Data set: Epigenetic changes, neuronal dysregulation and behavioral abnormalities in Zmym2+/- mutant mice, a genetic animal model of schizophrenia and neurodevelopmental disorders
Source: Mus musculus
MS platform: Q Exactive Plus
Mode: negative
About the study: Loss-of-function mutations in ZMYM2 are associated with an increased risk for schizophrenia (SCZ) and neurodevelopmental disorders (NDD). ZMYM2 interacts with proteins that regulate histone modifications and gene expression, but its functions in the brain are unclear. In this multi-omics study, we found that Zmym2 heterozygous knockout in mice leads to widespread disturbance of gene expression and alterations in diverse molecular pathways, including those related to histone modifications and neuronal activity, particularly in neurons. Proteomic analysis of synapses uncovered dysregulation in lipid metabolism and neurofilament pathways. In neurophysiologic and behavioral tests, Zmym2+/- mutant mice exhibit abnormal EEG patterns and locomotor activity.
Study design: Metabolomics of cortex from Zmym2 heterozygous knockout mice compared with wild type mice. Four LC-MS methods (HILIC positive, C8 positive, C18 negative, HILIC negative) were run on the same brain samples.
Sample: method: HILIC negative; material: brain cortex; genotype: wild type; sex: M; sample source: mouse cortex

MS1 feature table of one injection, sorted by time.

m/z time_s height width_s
77.970 27 2.1e5 28
149.995 27 1.6e5 18
158.912 28 6.9e5 32
100.934 28 3.7e5 1
123.057 28 2.8e5 2
95.997 28 2.7e5 1
136.937 28 1.5e5 1
215.005 28 1.4e5 40
73.030 28 2.7e5 6
119.947 28 2.9e5 9
201.989 28 1.8e5 41
136.937 28 1.3e5 1
126.003 29 1.2e5 58
97.988 29 8.2e5 1
95.997 29 2.7e5 3
97.988 30 9.1e5 1
253.021 30 3.4e5 41
123.012 30 8.9e5 2
169.963 30 5.1e5 41
136.937 30 1.6e5 2
155.010 31 1.0e6 6
123.057 31 2.9e5 3
130.087 31 1.4e5 22
119.947 31 2.7e5 31
105.046 31 1.7e5 31
202.986 31 1.3e5 41
97.988 32 8.7e5 2
73.030 32 2.8e5 2
123.057 33 2.8e5 2
156.952 33 1.1e5 42
123.012 33 7.8e5 4
116.973 33 1.8e5 11
95.997 34 3.1e5 4
136.937 34 2.0e5 6
75.009 34 1.1e5 2
113.022 35 1.8e5 41
257.047 35 1.4e5 41
97.988 36 8.7e5 4
122.976 36 1.1e5 3
123.056 36 2.5e5 2
95.997 36 2.9e5 3
136.937 38 1.6e5 12
95.997 39 2.9e5 2
123.057 39 2.8e5 3
267.036 39 2.2e5 41
285.047 39 6.1e5 41
73.030 40 2.8e5 8
123.056 40 2.8e5 1
123.012 40 6.2e5 2
233.924 41 1.4e5 41
156.944 41 6.0e5 42
100.934 41 3.0e5 13
143.992 41 1.8e5 38
232.925 41 7.5e5 41
123.012 41 5.7e5 1
276.943 41 1.7e5 40
123.057 42 2.8e5 1
97.988 42 9.1e5 7
99.007 42 1.7e5 2
94.981 42 1.0e6 1
123.012 42 6.0e5 2
204.971 43 1.4e5 41
160.912 43 6.5e5 35
292.892 43 2.4e5 41
123.056 44 3.0e5 1
97.988 44 8.8e5 2
75.009 44 1.1e5 3
73.030 45 2.5e5 4
94.981 45 1.0e6 4
99.006 45 2.0e5 4
123.012 46 6.2e5 3
95.997 46 2.9e5 1
254.961 46 1.7e5 39
123.057 46 2.9e5 2
97.988 47 8.7e5 2
90.986 48 1.1e6 2
358.947 48 1.1e5 32
95.997 48 3.1e5 4
155.010 48 1.0e6 19
73.030 49 2.5e5 3
116.973 49 2.0e5 28
94.981 49 8.9e5 3
123.012 49 5.4e5 4
99.007 49 1.6e5 2
97.988 49 8.7e5 3
136.937 50 1.5e5 1
136.937 51 1.5e5 4
92.928 51 1.1e5 29
94.981 51 9.6e5 2
123.057 51 2.9e5 3
123.012 52 4.9e5 2
173.958 52 6.3e5 42
170.960 52 3.0e5 41
97.988 53 8.6e5 3
95.997 53 3.1e5 3
155.010 53 1.0e6 3
155.947 54 8.5e5 35
123.012 54 4.9e5 2
100.934 54 3.1e5 3
187.973 54 6.1e5 41
174.955 54 4.2e5 41
73.030 55 2.6e5 4
155.010 55 1.0e6 2
90.986 55 1.3e6 2
97.988 55 8.9e5 2
94.981 55 8.7e5 2
123.012 55 5.4e5 4
188.971 55 4.3e5 41
99.007 55 1.7e5 2
246.941 55 3.0e5 41
95.997 56 3.1e5 4
123.057 56 2.7e5 2
90.986 57 1.1e6 2
100.934 57 2.8e5 1
123.056 57 2.4e5 1
136.937 57 1.5e5 3
90.986 58 9.9e5 2
97.988 58 8.9e5 4
94.981 58 8.8e5 5
123.012 59 4.5e5 1
100.934 59 3.1e5 4
283.265 60 7.7e5 13
73.030 60 3.0e5 6
701.540 60 2.2e5 4
136.937 60 1.1e5 4
703.555 60 7.3e5 4
281.249 60 2.2e5 16
675.525 60 1.5e5 4
97.988 61 9.0e5 2
95.997 61 2.6e5 1
165.041 61 1.2e5 3
94.981 62 7.7e5 1
123.012 62 3.8e5 6
627.534 62 1.4e6 2
562.522 62 1.1e6 7
625.520 62 7.4e5 3
600.515 62 3.9e5 2
626.566 62 3.7e5 7
598.498 62 1.9e5 2
706.639 62 1.5e5 10
599.502 62 1.3e5 3
281.108 63 5.7e5 2
251.098 63 4.5e5 2
100.934 63 3.5e5 2
596.527 63 1.7e5 7
147.068 63 1.1e5 2
263.098 63 3.2e5 2
95.997 63 2.7e5 2
233.087 63 2.5e5 2
223.029 63 2.1e5 3
536.505 63 1.1e5 7
543.296 63 2.6e5 6
296.260 63 1.3e5 3
303.233 63 7.7e5 7
324.291 63 4.5e5 2
298.276 63 2.3e5 2
566.544 63 1.5e5 5
563.354 63 1.3e5 2
327.233 63 1.3e5 6
370.276 63 1.1e5 3
285.223 64 1.1e6 9
97.988 64 7.9e5 2
90.986 64 7.8e5 2
94.981 64 7.0e5 21
277.123 64 2.7e5 8
309.223 64 2.4e5 4
384.313 64 2.3e5 4
610.544 64 2.0e5 5
652.591 64 1.5e5 6
322.276 64 1.2e5 3
437.292 64 1.0e6 6
461.292 64 2.9e5 7
175.035 64 1.1e5 4
235.122 64 1.7e5 5
301.167 64 1.6e5 8
90.986 65 7.0e5 5
109.052 65 1.1e5 54
97.988 65 7.6e5 1
221.155 65 4.1e5 11
242.177 66 4.1e5 14
217.003 66 2.4e5 11
202.055 66 1.4e5 11
119.017 66 7.6e5 56
193.054 66 5.1e5 57
236.106 66 3.1e5 11
73.030 66 2.8e5 4
174.059 66 1.8e5 12
416.271 66 1.1e5 7
293.176 66 7.9e5 13
223.134 67 1.1e5 9
176.043 67 9.9e5 46
433.297 67 2.2e5 11
87.045 67 1.4e5 15
116.035 67 1.1e5 27
123.057 67 2.7e5 18
125.061 67 1.2e5 10
97.988 68 9.0e5 4
177.040 68 6.7e5 60
73.030 68 3.0e5 1
208.069 68 2.5e5 53
228.161 68 1.3e5 13
403.185 68 1.1e5 6
127.040 68 1.3e5 10
137.061 68 1.2e5 13
237.114 68 1.1e5 11
95.997 69 4.1e5 10
99.045 69 1.5e5 11
111.045 69 1.2e5 11
155.010 69 1.0e6 42
405.229 69 2.7e5 10
98.025 69 1.3e5 15
182.013 69 1.1e5 21
100.934 69 2.7e5 7
185.082 69 1.1e5 11
153.056 70 1.1e5 10
76.970 70 1.2e6 3
129.020 70 4.9e5 2
75.009 71 1.6e5 8
130.087 71 1.4e5 26
167.072 71 1.1e5 11
97.988 71 8.4e5 2
127.004 71 1.9e5 3
76.970 72 1.3e6 4
90.986 72 5.0e5 10
89.024 72 5.0e5 33
128.055 72 3.4e5 2
122.976 72 1.3e5 41
191.108 72 1.2e5 13
130.064 72 5.5e5 2
125.036 72 2.9e5 3
127.015 72 1.2e5 25
129.020 73 9.7e5 2
128.055 73 4.4e5 2
125.036 73 3.5e5 1
100.934 73 3.1e5 4
204.124 74 1.6e5 8
95.997 74 2.7e5 1
121.030 74 1.3e5 21
146.025 74 1.1e5 15
97.988 75 8.5e5 4
147.030 75 1.8e5 3
151.051 75 1.2e5 11
144.046 75 5.4e5 11
73.030 75 3.5e5 8
127.004 75 3.5e5 4
95.997 75 2.8e5 3
129.056 75 1.3e5 3
100.934 76 3.3e5 13
112.052 76 2.5e5 4
133.051 76 1.6e5 12
111.020 77 5.4e5 2
121.041 77 1.9e5 10
85.030 78 4.9e5 7
72.993 78 1.8e5 6
130.064 78 1.3e6 6
83.014 78 5.1e5 8
125.036 79 5.0e5 5
129.056 79 1.5e5 6
127.004 79 3.7e5 8
95.997 79 3.0e5 1
87.009 79 5.1e5 14
112.052 79 4.7e5 3
128.055 79 9.6e5 5
101.024 79 4.4e5 6
75.009 79 3.4e5 6
142.999 79 3.3e5 13
130.058 79 1.8e5 6
129.065 79 1.1e5 3
115.004 80 1.2e6 11
97.988 80 8.6e5 6
111.009 80 7.9e5 11
134.047 80 5.4e5 5
95.997 80 2.9e5 5
242.087 80 1.9e5 14
129.066 80 1.7e5 7
157.014 80 1.2e5 12
165.056 80 5.8e5 13
130.064 80 1.5e6 2
128.055 80 1.1e6 2
83.014 81 5.8e5 9
117.019 81 1.2e5 11
71.014 81 9.1e5 1
99.009 82 1.2e6 13
71.014 82 1.1e6 3
85.030 82 7.0e5 4
205.036 82 5.9e5 12
150.032 82 4.4e5 11
73.030 82 4.1e5 10
75.009 82 3.2e5 6
72.993 82 2.3e5 1
146.018 82 2.0e5 13
125.036 82 4.8e5 5
130.023 82 1.8e5 14
76.970 83 1.4e6 9
133.014 83 2.0e5 11
173.009 83 3.4e5 12
143.035 83 1.9e5 14
76.970 83 1.3e6 2
128.055 83 9.5e5 2
101.024 83 6.4e5 4
94.981 83 5.5e5 12
90.986 83 5.5e5 5
112.052 84 7.7e5 5
85.030 84 8.2e5 2
89.024 84 8.0e5 12
98.025 84 1.2e5 18
101.024 84 6.5e5 1
113.024 84 3.5e5 5
71.014 84 1.1e6 7
76.970 85 1.4e6 2
123.012 85 2.2e5 9
72.993 85 1.4e5 2
246.941 85 1.4e5 18
208.098 85 1.1e5 7
134.047 86 9.5e5 5
97.988 86 9.0e5 4
113.024 86 4.7e5 1
232.925 86 4.2e5 25
85.030 86 8.7e5 3
112.052 86 8.7e5 2
90.986 86 5.3e5 13
112.017 86 1.2e5 1
75.009 86 2.5e5 7
130.087 86 1.6e5 34
111.016 86 1.4e5 3
135.066 86 1.3e5 13
193.072 87 3.7e5 17
132.050 87 1.2e5 7
146.966 87 6.2e5 16
112.017 87 1.8e5 2
184.062 88 1.9e5 11
227.068 88 1.0e6 10
89.024 88 9.6e5 3
76.970 88 1.1e6 4
113.024 88 7.4e5 4
296.083 88 2.2e5 10
112.052 89 1.1e6 8
73.030 89 3.6e5 6
245.078 89 5.2e5 13
123.056 89 2.0e5 12
292.892 89 1.2e5 15
228.071 89 1.1e5 11
111.017 89 3.3e5 4
100.934 89 2.6e5 3
253.093 89 1.1e5 14
111.016 90 3.1e5 4
248.079 90 1.1e5 10
233.155 90 1.1e5 6
95.997 91 2.8e5 3
97.988 92 8.3e5 2
95.997 92 2.9e5 2
123.056 92 2.2e5 4
71.014 92 1.1e6 2
112.017 92 3.9e5 8
100.934 92 2.9e5 1
97.988 93 8.6e5 1
117.056 93 1.6e5 6
76.970 93 1.1e6 2
85.030 93 7.7e5 3
131.035 93 2.4e5 9
110.025 94 6.6e5 2
89.024 95 1.2e6 6
95.997 95 2.8e5 2
97.988 95 8.4e5 6
124.052 95 1.4e5 11
113.024 95 9.4e5 8
76.970 96 1.1e6 1
71.014 97 1.2e6 5
100.040 97 1.3e5 4
73.030 97 3.2e5 2
131.035 97 2.6e5 9
149.046 97 3.3e5 12
147.030 98 1.1e6 9
75.009 98 2.0e5 5
122.025 98 1.4e5 3
71.014 98 1.3e6 10
123.056 98 2.6e5 6
94.981 99 5.5e5 9
223.083 99 2.8e5 11
147.066 99 2.6e5 14
115.004 99 1.3e5 8
257.078 99 1.3e5 11
117.056 99 3.2e5 13
223.028 99 2.7e5 8
172.992 99 1.1e5 9
111.009 99 2.0e5 5
255.089 99 2.0e5 14
87.045 99 1.9e5 8
283.079 99 1.5e5 14
258.056 99 1.1e5 13
76.970 99 1.2e6 3
163.061 99 1.0e6 12
108.996 99 9.0e5 28
75.009 100 2.3e5 1
153.039 100 1.4e5 3
256.060 100 2.7e5 28
122.025 100 2.1e5 2
134.047 100 1.1e6 11
73.030 100 3.8e5 3
76.970 100 1.3e6 3
